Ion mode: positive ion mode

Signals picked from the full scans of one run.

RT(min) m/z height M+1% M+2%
14.86 508.496 2.6e1 - -
14.86 641.134 2.0e1 - -
14.86 604.591 1.7e1 - -
14.87 282.285 5.6e1 - -
14.87 608.613 2.2e1 - -
14.87 578.573 2.1e1 57 -
14.87 638.671 1.5e1 - -
14.88 592.580 2.2e1 - -
14.88 562.544 1.8e1 - -
14.88 653.641 1.3e1 - -
14.89 449.277 3.7e1 - -
14.89 534.508 2.6e1 - -
14.89 524.526 2.0e1 - -
14.89 648.649 1.9e1 - -
14.89 624.632 1.6e1 - -
14.89 511.510 1.5e1 - -
14.89 494.805 1.2e1 - -
14.90 482.474 2.1e1 - -
14.90 504.463 1.5e1 - -
14.90 609.628 1.2e1 - -
14.90 100.960 1.2e1 - -
14.91 245.887 4.6e1 - -
14.91 542.217 2.6e1 - -
14.91 508.486 2.1e1 - -
14.91 480.455 1.6e1 - -
14.91 662.662 1.6e1 - -
14.91 271.105 1.3e1 - -
14.91 656.609 1.2e1 - -
14.92 538.544 2.3e1 - -
14.92 304.979 1.8e1 - -
14.92 588.544 1.7e1 - -
14.93 101.074 3.8e1 - -
14.93 715.220 1.2e1 - -
14.93 302.976 3.4e1 - -
14.93 540.555 2.0e1 - -
14.93 634.641 2.0e1 - -
14.93 526.541 1.7e1 - -
14.93 839.509 1.3e1 - -
14.94 580.586 2.7e1 - -
14.94 604.580 2.3e1 - -
14.94 594.599 2.2e1 - -
14.94 602.576 1.7e1 - -
14.94 438.398 1.6e1 - -
14.94 575.536 1.3e1 - -
14.94 246.884 1.2e1 - -
14.95 550.537 2.4e1 - -
14.95 646.620 2.0e1 - -
14.96 302.982 3.8e1 - -
14.96 338.345 2.1e1 - -
14.96 510.508 2.0e1 - -
14.96 167.994 1.7e1 - -
14.96 607.605 1.5e1 - -
14.96 673.637 1.4e1 - -
14.96 631.601 1.1e1 - -
14.97 508.271 2.6e1 - -
14.97 562.532 2.4e1 - -
14.97 496.497 2.3e1 - -
14.97 494.470 1.8e1 - -
14.97 114.020 1.8e1 - -
14.97 239.237 1.2e1 - -
14.98 600.563 1.6e1 - -
14.98 448.258 1.3e1 - -
14.98 551.533 1.1e1 - -
14.98 284.915 3.6e1 - -
14.98 244.890 2.0e1 - -
14.98 182.193 1.5e1 - -
14.98 285.914 1.2e1 - -
14.99 304.983 1.8e1 - -
14.99 156.994 1.7e1 - -
14.99 624.654 1.6e1 - -
14.99 540.203 1.5e1 - -
14.99 607.594 1.5e1 - -
14.99 597.607 1.4e1 - -
14.99 530.479 1.3e1 - -
14.99 158.963 1.2e1 - -
15.00 467.282 5.3e1 - -
15.00 578.562 3.2e1 - -
15.00 634.634 2.6e1 - -
15.00 562.547 2.5e1 - -
15.00 549.521 1.8e1 - -
15.00 546.511 1.7e1 - -
15.00 636.658 1.4e1 - -
15.01 182.971 4.6e1 - -
15.01 606.610 2.6e1 - -
15.01 576.561 1.9e1 - -
15.01 539.192 1.8e1 - -
15.02 498.514 2.6e1 - -
15.02 601.556 1.2e1 - -
15.03 302.987 4.0e1 - -
15.03 543.213 3.5e1 - -
15.03 564.553 3.0e1 - -
15.03 512.519 2.5e1 - -
15.03 336.320 1.5e1 - -
15.03 468.276 1.2e1 - -
15.04 186.984 4.9e1 - -
15.04 449.277 3.5e1 - -
15.04 536.529 3.0e1 - -
15.04 534.513 2.8e1 - -
15.04 520.482 2.2e1 - -
15.04 182.197 1.9e1 - -
15.04 103.959 1.5e1 - -
15.04 137.970 1.5e1 - -
15.04 678.700 1.2e1 - -
15.04 580.572 2.5e1 - -
15.04 505.254 2.2e1 - -
15.04 617.576 1.2e1 - -
15.04 101.967 1.1e1 - -
15.05 256.918 2.8e1 - -
15.05 453.791 2.7e1 - -
15.05 609.599 1.7e1 - -
15.05 470.480 1.3e1 - -
15.06 485.292 4.1e1 - -
15.06 156.997 2.5e1 - -
15.06 338.349 2.1e1 - -
15.06 580.219 1.9e1 - -
15.06 567.579 1.6e1 - -
15.07 101.075 4.4e1 - -
15.07 550.537 3.4e1 - -
15.07 552.544 2.8e1 - -
15.07 611.623 1.8e1 - -
15.07 631.600 1.2e1 - -
15.07 593.580 1.2e1 - -
15.08 595.597 1.6e1 - -
15.09 314.283 5.4e1 - -
15.09 482.473 2.5e1 - -
15.09 546.509 2.3e1 - -
15.09 103.963 1.9e1 - -
15.09 518.462 1.9e1 - -
15.09 577.552 1.6e1 - -
15.09 113.520 1.5e1 - -
15.09 690.675 1.5e1 - -
15.09 527.535 1.4e1 - -
15.09 530.356 1.3e1 - -
15.09 124.969 1.3e1 - -
15.09 569.597 1.3e1 - -
15.09 302.982 4.3e1 - -
15.09 607.619 1.8e1 - -
15.09 715.198 1.7e1 - -
15.09 541.561 1.6e1 - -
15.09 509.488 1.6e1 - -
15.09 664.673 1.6e1 - -
15.09 682.155 1.5e1 - -
15.09 563.541 1.4e1 - -
15.09 628.592 1.3e1 - -
15.10 186.987 5.1e1 - -
15.10 582.599 3.0e1 - -
15.11 223.994 3.7e1 - -
15.11 542.216 3.3e1 - -
15.11 522.511 3.0e1 - -
15.11 117.964 2.3e1 - -
15.11 624.650 2.1e1 - -
15.11 641.148 1.8e1 - -
15.11 521.480 1.7e1 - -
15.11 239.240 1.4e1 - -
15.11 589.568 1.2e1 - -
15.12 510.514 3.1e1 - -
15.12 608.616 2.8e1 - -
15.12 636.636 2.5e1 - -
15.12 100.960 2.5e1 - -
15.12 113.966 1.7e1 - -
15.12 715.224 1.5e1 - -
15.13 508.276 3.5e1 - -
15.13 592.589 3.3e1 - -
15.13 604.576 2.8e1 - -
15.13 533.496 1.8e1 - -
15.14 138.983 3.6e1 - -
15.14 576.549 3.6e1 - -
15.14 167.993 2.1e1 - -
15.14 492.461 1.7e1 - -
15.14 408.368 1.3e1 - -
15.15 548.526 3.2e1 - -
15.15 594.598 3.0e1 - -
15.15 678.688 2.1e1 - -
15.15 466.412 1.7e1 - -
15.15 102.510 1.4e1 - -
15.15 670.634 1.2e1 - -
15.15 449.275 3.0e1 - -
15.15 622.635 3.0e1 - -
15.15 110.020 2.8e1 - -
15.15 560.526 2.3e1 - -
15.15 644.612 1.9e1 - -
15.15 525.530 1.8e1 - -
15.16 101.509 3.7e1 - -
15.16 485.291 3.6e1 - -
15.16 508.492 2.9e1 - -
15.16 674.662 1.9e1 - -
15.16 619.607 1.7e1 - -
15.16 600.562 1.6e1 - -
15.16 207.029 1.5e1 - -
15.16 647.641 1.4e1 - -
15.17 245.884 5.0e1 - -
15.17 496.498 2.7e1 - -
15.17 520.494 2.6e1 - -
15.17 603.571 1.2e1 - -
15.18 617.419 2.1e1 - -
15.18 182.192 1.6e1 - -
15.18 541.552 1.3e1 - -
15.18 684.653 1.2e1 - -
15.18 302.907 1.1e1 - -
15.19 610.635 2.5e1 - -
